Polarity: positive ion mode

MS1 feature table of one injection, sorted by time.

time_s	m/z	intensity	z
888	451.399	3.1e1	-
888	408.367	6.0e1	-
888	520.495	4.7e1	-
888	536.516	3.6e1	-
888	790.583	3.5e1	-
889	490.438	7.1e1	-
889	462.410	4.2e1	-
889	475.409	6.6e1	-
889	508.476	5.3e1	-
889	527.429	4.2e1	-
889	394.352	4.0e1	-
890	284.911	5.3e1	-
890	439.388	4.4e1	-
890	580.573	4.1e1	-
890	174.957	4.1e1	-
890	443.335	3.6e1	-
890	538.527	3.6e1	-
890	477.419	3.0e1	-
890	529.442	7.9e1	-
890	465.410	5.7e1	-
890	450.406	4.5e1	-
890	606.588	3.7e1	-
891	464.420	8.4e1	-
891	508.489	5.3e1	-
891	571.468	4.5e1	-
891	516.461	4.2e1	-
891	615.501	4.2e1	-
891	488.422	4.1e1	-
891	495.467	3.7e1	-
891	747.581	3.7e1	-
891	414.413	3.2e1	-
891	452.411	1.0e2	1
891	243.888	6.0e1	-
891	481.455	4.6e1	-
891	442.435	4.6e1	-
891	495.476	4.4e1	-
891	491.438	3.9e1	-
891	519.463	3.3e1	-
891	703.545	3.2e1	-
891	183.965	3.0e1	-
892	410.352	8.1e1	-
892	422.379	4.2e1	-
892	505.457	4.1e1	-
892	420.355	3.2e1	-
892	484.392	1.1e2	-
892	528.415	1.0e2	-
892	496.443	9.4e1	-
892	480.458	9.0e1	-
892	284.915	5.8e1	-
892	584.474	5.1e1	-
892	379.306	4.2e1	-
892	608.611	3.3e1	-
892	500.425	3.2e1	-
892	286.904	3.1e1	-
893	424.369	6.9e1	-
893	485.383	4.3e1	-
893	659.524	4.0e1	-
893	486.401	3.0e1	-
893	504.459	6.5e1	-
893	426.404	4.3e1	-
893	536.513	3.9e1	-
893	165.988	3.8e1	-
893	703.534	3.4e1	-
894	335.274	5.5e1	-
894	562.524	4.2e1	-
894	527.436	4.6e1	-
894	434.362	3.3e1	-
895	512.411	6.4e1	-
895	550.532	5.3e1	-
895	509.479	3.3e1	-
895	313.909	4.4e1	-
895	401.292	4.1e1	-
895	442.441	3.7e1	-
895	615.481	3.6e1	-
895	716.555	3.3e1	-
896	518.467	5.7e1	-
896	592.581	5.1e1	-
896	174.959	4.1e1	-
896	483.467	3.6e1	-
896	644.489	3.0e1	-
896	380.333	5.1e1	-
896	469.458	4.1e1	-
896	672.532	4.1e1	-
896	491.430	4.0e1	-
897	436.385	4.9e1	-
897	616.468	4.7e1	-
897	554.558	4.1e1	-
897	533.488	3.5e1	-
897	519.465	3.1e1	-
898	485.391	5.3e1	-
898	507.471	4.7e1	-
898	468.371	3.9e1	-
898	477.411	3.8e1	-
898	632.620	3.7e1	-
898	540.562	3.7e1	-
898	421.346	3.6e1	-
898	474.403	3.5e1	-
898	141.986	8.7e1	-
898	536.520	5.8e1	-
898	408.357	5.3e1	-
